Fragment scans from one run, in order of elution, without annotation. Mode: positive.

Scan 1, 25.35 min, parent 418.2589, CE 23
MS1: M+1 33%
<moz>60.0429 78.9481 100.0362 105.8523 222.0793</moz>
<abundance>80 84 85 100 99</abundance>

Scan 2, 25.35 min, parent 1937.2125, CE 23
<moz>155.4689 293.8974 535.4162 698.8765 707.1028 844.9368</moz>
<abundance>80 75 82 100 88 100</abundance>

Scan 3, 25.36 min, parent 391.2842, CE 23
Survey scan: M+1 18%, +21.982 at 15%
<moz>64.0566 70.0624 123.0414 169.8009 228.9601 364.9049</moz>
<abundance>77 76 77 71 100 77</abundance>

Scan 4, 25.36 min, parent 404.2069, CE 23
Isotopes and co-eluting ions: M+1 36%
<moz>108.0949 110.9677 122.8835 125.9482 184.0130 228.9611 238.1566 354.9423</moz>
<abundance>35 37 36 41 43 100 43 40</abundance>

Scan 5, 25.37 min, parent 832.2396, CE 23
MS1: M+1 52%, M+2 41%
<moz>107.9674 153.0879 183.0532 202.0779 203.0857 221.0858 223.0539 281.0524 299.0623 355.0703 386.2943 415.0370 429.0883 551.4377</moz>
<abundance>12 8 9 53 12 12 10 13 20 100 9 16 22 9</abundance>

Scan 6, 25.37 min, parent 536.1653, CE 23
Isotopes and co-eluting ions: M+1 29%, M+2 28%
<moz>64.0887 68.9181 160.1626 202.0778 228.9650 233.1629 233.2580 241.0245 268.2314 281.0504 299.0625 422.3582 423.8376 439.4277 451.0623</moz>
<abundance>14 14 13 100 15 13 12 13 14 13 16 13 13 14 15</abundance>

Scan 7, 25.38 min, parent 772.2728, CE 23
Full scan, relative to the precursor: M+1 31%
<moz>80.9478 178.1550 202.0775 222.9593 282.1098 283.8708</moz>
<abundance>20 22 100 28 21 19</abundance>

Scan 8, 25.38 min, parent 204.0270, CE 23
<moz>136.0557 202.0782 204.0272</moz>
<abundance>12 66 100</abundance>

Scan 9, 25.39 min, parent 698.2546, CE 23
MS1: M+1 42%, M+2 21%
<moz>99.9743 138.0021 180.2024 202.0780 203.0809 239.0943 295.1039 342.2925 636.1780</moz>
<abundance>19 16 15 100 35 26 24 21 17</abundance>

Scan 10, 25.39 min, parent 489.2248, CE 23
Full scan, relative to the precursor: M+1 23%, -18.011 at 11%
<moz>59.0464 199.1928 202.0776 203.0860 228.9680 489.2249</moz>
<abundance>5 5 30 7 6 100</abundance>

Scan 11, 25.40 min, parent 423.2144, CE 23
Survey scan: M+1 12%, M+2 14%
<moz>72.0935 132.0882 140.9937 149.1337 202.0774 236.9717 241.9101 353.2453 423.2141</moz>
<abundance>5 4 5 4 34 5 5 5 100</abundance>

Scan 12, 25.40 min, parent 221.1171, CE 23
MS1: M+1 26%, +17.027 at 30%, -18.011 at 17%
<moz>60.8964 88.9417 90.9768 156.0645 202.0783 221.1173</moz>
<abundance>4 5 20 5 32 100</abundance>

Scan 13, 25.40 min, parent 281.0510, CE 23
<moz>73.9851 91.9235 133.9665 202.0775 203.0864 281.0516</moz>
<abundance>19 19 20 100 21 30</abundance>

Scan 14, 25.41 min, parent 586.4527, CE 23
<moz>101.8863 159.0791 228.9617 244.2238 381.7273</moz>
<abundance>87 94 100 85 92</abundance>

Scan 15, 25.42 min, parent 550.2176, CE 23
<moz>228.9687 317.1337 319.2661 363.0543 541.5087</moz>
<abundance>100 76 68 62 67</abundance>

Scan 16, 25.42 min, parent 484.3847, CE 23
<moz>66.0658 68.0770 73.1019 89.0600 96.0846 174.8220 228.8185 228.9640</moz>
<abundance>85 86 78 100 74 79 74 77</abundance>

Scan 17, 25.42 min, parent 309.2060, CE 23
<moz>55.4385 55.8992 63.0556 63.2042 65.2516 67.6638 79.3353 115.7087 128.2764 242.4068 285.5872 286.8169</moz>
<abundance>80 83 83 90 83 79 82 87 84 100 78 85</abundance>

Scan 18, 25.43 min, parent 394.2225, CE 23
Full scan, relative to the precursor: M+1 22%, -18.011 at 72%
<moz>88.0443 91.8712 104.8620 121.8376 164.1555</moz>
<abundance>100 91 99 96 86</abundance>

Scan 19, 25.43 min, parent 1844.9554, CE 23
<moz>162.4949 228.9679 273.7328 330.7401 1618.2150</moz>
<abundance>49 100 72 48 68</abundance>

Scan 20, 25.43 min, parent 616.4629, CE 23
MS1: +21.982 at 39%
<moz>69.0893 73.8822 102.1201 109.9998 111.0200 179.9859 326.6945 372.8712 412.3688 597.6496</moz>
<abundance>100 90 89 87 88 85 85 74 84 80</abundance>

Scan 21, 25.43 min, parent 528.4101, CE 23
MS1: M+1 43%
<moz>64.9257 71.6539 75.8277 85.3180 85.8263 118.7597 123.1999 155.7685 173.3912 278.4854 400.3606</moz>
<abundance>86 100 85 85 89 80 84 85 94 95 89</abundance>

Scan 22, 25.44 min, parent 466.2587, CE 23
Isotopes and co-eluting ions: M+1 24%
<moz>62.9202 81.1046 90.9562 179.0287 228.9619 440.5355</moz>
<abundance>89 95 95 91 97 100</abundance>

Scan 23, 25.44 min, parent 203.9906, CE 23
<moz>61.9483 94.0881 134.1765 196.1806 203.9905</moz>
<abundance>13 12 13 13 100</abundance>

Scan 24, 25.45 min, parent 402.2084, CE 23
<moz>70.0692 103.8650 145.0599 221.1597 276.0677</moz>
<abundance>93 95 100 86 80</abundance>

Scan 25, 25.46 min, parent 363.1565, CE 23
<moz>52.0063 92.0217 147.8890 334.3918 363.1572</moz>
<abundance>15 16 17 15 100</abundance>

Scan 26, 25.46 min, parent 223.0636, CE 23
<moz>50.9978 161.1173 202.0894 223.0632</moz>
<abundance>14 13 23 100</abundance>

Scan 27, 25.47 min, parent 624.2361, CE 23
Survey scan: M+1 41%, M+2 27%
<moz>81.0011 92.0472 138.8204 158.1089 178.1702</moz>
<abundance>94 100 93 92 88</abundance>

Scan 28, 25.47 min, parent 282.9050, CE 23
<moz>61.9356 87.0232 88.9781 91.0823 106.1099</moz>
<abundance>99 95 100 90 98</abundance>

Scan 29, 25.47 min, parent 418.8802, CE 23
<moz>51.0798 65.9843 176.1859 370.0512</moz>
<abundance>90 98 86 100</abundance>

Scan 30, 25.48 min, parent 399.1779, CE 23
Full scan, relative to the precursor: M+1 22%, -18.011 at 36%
<moz>100.9015 228.9658 265.9555 293.7992 399.1777</moz>
<abundance>2 3 2 2 100</abundance>

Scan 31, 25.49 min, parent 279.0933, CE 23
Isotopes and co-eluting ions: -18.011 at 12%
<moz>61.9962 126.1373 127.0561 139.8929 161.9940 168.8653 202.0896 273.7328 279.0930</moz>
<abundance>7 8 7 8 7 8 13 7 100</abundance>

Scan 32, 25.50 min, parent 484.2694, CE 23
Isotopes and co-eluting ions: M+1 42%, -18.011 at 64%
<moz>72.9674 95.8752 100.9366 172.1203 228.9658 268.8303 392.2287 476.8900 484.2747</moz>
<abundance>19 17 18 21 100 18 20 21 69</abundance>

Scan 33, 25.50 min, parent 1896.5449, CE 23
<moz>158.2353 163.7522 263.7333 270.4086 314.2730 823.1058</moz>
<abundance>99 95 94 87 98 100</abundance>

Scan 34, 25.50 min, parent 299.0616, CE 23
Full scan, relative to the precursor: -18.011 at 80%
<moz>131.8826 159.9995 202.0894 225.1278 228.9624 299.0616</moz>
<abundance>28 24 55 74 100 36</abundance>

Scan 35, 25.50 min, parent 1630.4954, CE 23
<moz>203.0853 225.9658 269.9841 285.9159 310.0256 394.8393 753.2626 767.9780 832.4714 1359.2407 1566.8381</moz>
<abundance>100 20 21 25 24 20 21 24 21 24 22</abundance>

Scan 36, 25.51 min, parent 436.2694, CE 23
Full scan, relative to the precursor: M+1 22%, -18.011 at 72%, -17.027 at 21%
<moz>52.9437 74.9736 111.9197 202.0895 228.9648 292.6935 380.8655</moz>
<abundance>58 61 59 100 99 59 62</abundance>

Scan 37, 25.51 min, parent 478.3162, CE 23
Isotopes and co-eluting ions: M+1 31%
<moz>77.0937 148.0269 164.1305 216.1557 318.1410 364.3395 466.3128</moz>
<abundance>80 84 83 84 100 96 90</abundance>

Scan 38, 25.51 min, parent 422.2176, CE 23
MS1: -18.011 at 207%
<moz>73.0046 86.0513 88.9785 106.1136 124.0903 292.8067</moz>
<abundance>67 61 100 62 61 75</abundance>

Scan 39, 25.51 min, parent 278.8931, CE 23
<moz>67.0568 119.8521 151.0010 199.9441 202.0895 247.7233</moz>
<abundance>61 64 64 64 100 59</abundance>

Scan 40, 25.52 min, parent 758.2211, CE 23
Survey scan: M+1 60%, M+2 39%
<moz>88.9781 149.0448 162.9663 167.0547 202.0894 221.0847 225.0425 238.8696 239.0955 239.3014 281.0509 299.0619 299.0819 327.9848 331.1806 341.0186 355.0705 359.0287 388.0190 415.0361 429.0874 503.1075 504.1064 758.2205</moz>
<abundance>5 6 5 8 9 21 10 5 15 6 34 100 9 5 5 14 42 36 5 37 62 60 6 10</abundance>

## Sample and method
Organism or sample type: Homo sapiens
Mass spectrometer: Thermo Orbitrap Exploris 240
Preparation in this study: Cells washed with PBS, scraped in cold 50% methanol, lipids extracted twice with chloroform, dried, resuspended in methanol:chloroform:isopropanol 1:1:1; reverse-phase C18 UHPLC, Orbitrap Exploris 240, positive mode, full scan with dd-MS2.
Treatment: HCMV infection (TB40/E-GFP)
Time: 24 hours post infection
Strain: HFF-hTERT fibroblasts
Material: cultured fibroblast cells
Title: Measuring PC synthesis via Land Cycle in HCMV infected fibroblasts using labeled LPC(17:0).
